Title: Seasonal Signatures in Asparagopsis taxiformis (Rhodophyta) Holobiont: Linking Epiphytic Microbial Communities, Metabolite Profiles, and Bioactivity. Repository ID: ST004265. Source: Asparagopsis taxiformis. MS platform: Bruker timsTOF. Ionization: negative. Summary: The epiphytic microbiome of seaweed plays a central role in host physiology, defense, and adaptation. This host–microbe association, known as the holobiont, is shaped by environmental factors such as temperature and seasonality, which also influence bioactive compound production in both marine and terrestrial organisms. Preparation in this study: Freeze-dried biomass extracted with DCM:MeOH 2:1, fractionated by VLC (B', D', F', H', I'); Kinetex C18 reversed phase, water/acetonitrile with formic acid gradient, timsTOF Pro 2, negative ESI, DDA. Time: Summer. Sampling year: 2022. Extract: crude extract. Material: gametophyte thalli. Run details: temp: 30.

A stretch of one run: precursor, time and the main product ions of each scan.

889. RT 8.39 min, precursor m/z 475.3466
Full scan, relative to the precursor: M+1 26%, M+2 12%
473.3871 = 21
475.3477 = 100

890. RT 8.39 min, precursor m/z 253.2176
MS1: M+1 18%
253.2179 = 100

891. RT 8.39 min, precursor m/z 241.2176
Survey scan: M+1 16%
170.7821 = 17
241.2174 = 100

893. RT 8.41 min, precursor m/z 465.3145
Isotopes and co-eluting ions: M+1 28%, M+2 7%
389.2553 = 40
406.6353 = 9
407.2669 = 100
465.3133 = 45

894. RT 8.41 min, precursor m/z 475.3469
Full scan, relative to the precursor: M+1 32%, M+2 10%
473.3793 = 7
475.3474 = 100

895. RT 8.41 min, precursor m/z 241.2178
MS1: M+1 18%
241.2190 = 100

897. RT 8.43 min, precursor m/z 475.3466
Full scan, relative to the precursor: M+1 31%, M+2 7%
474.8822 = 3
475.3464 = 100

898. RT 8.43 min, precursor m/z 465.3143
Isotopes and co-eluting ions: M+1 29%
389.2571 = 32
407.2672 = 89
465.3157 = 100

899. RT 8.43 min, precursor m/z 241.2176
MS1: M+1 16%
241.2173 = 100

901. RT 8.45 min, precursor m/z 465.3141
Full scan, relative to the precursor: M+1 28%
389.2532 = 39
405.2840 = 7
407.2650 = 84
465.3148 = 100

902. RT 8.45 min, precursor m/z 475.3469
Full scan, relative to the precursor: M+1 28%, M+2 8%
474.3951 = 8
475.3475 = 100
475.3825 = 6

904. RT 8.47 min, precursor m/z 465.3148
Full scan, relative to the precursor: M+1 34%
378.9978 = 11
389.2563 = 23
407.2650 = 100
465.3149 = 79

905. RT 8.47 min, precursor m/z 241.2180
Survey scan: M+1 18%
241.2175 = 100

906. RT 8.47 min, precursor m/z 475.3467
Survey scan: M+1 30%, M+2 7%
219.0888 = 10
389.2646 = 7
457.3554 = 7
473.3834 = 9
475.3453 = 100

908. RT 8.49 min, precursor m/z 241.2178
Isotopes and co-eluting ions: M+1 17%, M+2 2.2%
241.2172 = 100

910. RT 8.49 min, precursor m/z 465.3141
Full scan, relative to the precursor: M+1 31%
389.2555 = 52
407.2671 = 100
465.3145 = 84

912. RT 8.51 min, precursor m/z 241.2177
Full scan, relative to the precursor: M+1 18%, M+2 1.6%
241.2176 = 100

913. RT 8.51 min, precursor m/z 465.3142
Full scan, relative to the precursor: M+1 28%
389.2545 = 42
405.2801 = 13
407.2672 = 100
408.2664 = 16
465.3147 = 91

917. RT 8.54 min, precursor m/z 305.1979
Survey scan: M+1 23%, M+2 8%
219.0892 = 100
289.1650 = 45
305.2004 = 81

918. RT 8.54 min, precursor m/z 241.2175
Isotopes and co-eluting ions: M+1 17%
241.2163 = 100

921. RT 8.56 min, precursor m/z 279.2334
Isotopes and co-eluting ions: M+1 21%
279.2325 = 100

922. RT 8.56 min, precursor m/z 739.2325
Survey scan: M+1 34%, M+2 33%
112.9861 = 2
126.7759 = 2
126.9053 = 100
184.8641 = 3

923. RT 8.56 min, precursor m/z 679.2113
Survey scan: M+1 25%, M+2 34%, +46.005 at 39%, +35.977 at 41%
126.9045 = 100

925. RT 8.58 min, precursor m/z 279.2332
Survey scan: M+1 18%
279.2307 = 100

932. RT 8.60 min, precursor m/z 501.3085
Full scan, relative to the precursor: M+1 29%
255.2314 = 100

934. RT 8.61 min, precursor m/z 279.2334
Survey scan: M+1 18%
279.2297 = 100

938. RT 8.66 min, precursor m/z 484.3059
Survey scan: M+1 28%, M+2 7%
145.0287 = 12
312.2914 = 100
313.2828 = 12

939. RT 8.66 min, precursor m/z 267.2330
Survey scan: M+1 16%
206.1657 = 58
267.2327 = 100

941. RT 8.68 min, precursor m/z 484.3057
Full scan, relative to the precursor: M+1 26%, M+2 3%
105.0154 = 8
115.0184 = 8
189.0169 = 9
312.2908 = 100
313.2927 = 22

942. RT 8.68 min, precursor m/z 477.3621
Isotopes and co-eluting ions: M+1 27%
389.2599 = 8
475.3483 = 13
477.3630 = 100

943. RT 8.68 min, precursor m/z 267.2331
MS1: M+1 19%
267.2321 = 100

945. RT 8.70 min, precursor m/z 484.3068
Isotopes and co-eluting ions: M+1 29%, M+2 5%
115.0177 = 16
171.0074 = 13
312.2920 = 100
313.2968 = 15

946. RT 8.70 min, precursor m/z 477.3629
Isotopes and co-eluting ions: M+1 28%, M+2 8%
126.9070 = 16
332.8862 = 12
477.3613 = 100

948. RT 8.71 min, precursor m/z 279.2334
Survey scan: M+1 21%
279.2339 = 100

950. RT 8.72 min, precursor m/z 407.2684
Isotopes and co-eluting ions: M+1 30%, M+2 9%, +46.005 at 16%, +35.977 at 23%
152.9665 = 9
389.2554 = 100
390.2545 = 17
391.2609 = 10
407.2645 = 28

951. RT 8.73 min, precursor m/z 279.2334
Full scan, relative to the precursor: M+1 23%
279.2321 = 100

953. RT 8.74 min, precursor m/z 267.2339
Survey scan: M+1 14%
206.1636 = 22
267.2312 = 100

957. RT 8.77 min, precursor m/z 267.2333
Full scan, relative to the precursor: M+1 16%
267.2349 = 100

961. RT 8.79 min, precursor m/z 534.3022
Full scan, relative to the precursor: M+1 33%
126.9046 = 58
165.0153 = 8
198.8411 = 6
312.2901 = 100
313.2934 = 21
407.2686 = 6
473.3861 = 35
474.3900 = 12

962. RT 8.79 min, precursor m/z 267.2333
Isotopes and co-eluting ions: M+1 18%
206.1610 = 19
267.2350 = 100

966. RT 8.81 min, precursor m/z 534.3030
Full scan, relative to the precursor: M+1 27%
126.9052 = 40
312.2925 = 100
313.2924 = 21
314.2937 = 6
473.3857 = 35
474.3872 = 15
475.3830 = 15

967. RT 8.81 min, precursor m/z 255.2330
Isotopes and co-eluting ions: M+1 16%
255.2363 = 100

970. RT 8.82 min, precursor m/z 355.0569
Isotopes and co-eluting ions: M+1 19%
126.9049 = 51
335.3197 = 50
355.0581 = 100

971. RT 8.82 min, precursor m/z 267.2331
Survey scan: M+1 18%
267.2346 = 100

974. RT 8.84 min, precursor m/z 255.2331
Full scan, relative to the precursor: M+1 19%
255.2352 = 100

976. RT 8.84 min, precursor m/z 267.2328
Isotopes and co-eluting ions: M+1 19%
267.2345 = 100

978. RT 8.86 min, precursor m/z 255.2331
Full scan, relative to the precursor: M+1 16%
255.2330 = 100

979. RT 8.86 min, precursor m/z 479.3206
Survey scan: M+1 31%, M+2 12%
381.3549 = 22
479.3213 = 100

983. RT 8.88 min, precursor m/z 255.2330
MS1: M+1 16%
255.2330 = 100

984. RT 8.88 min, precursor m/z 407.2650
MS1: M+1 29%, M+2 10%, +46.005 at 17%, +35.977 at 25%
389.2556 = 100
390.2585 = 32
407.2702 = 51

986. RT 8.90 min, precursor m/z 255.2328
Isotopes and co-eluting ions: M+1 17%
255.2323 = 100

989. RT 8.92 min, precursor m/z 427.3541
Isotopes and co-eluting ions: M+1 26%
126.9050 = 50
155.0832 = 100
381.3778 = 33

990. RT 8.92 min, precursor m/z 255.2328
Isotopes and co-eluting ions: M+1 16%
255.2336 = 100

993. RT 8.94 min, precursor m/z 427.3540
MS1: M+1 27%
126.9062 = 24
155.0825 = 100
381.3783 = 29

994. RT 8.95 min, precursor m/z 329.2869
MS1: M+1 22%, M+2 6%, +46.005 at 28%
311.2805 = 10
313.2571 = 13
329.2890 = 100

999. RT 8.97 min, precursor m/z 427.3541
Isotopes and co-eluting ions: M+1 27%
126.9044 = 45
381.3761 = 100

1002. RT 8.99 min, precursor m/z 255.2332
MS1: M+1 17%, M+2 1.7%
255.0057 = 1
255.1776 = 1
255.2332 = 100

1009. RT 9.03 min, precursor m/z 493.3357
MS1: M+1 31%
255.2320 = 43
493.3333 = 100

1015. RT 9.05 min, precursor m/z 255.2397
161.8955 = 100

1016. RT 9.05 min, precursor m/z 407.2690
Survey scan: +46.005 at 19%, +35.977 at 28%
152.9695 = 12
389.2547 = 100
390.2551 = 32
407.2665 = 22

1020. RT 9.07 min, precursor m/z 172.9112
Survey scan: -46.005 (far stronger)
136.9371 = 100

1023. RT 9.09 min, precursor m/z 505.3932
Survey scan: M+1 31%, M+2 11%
505.3913 = 100

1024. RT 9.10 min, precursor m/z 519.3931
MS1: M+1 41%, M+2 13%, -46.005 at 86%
473.3863 = 100
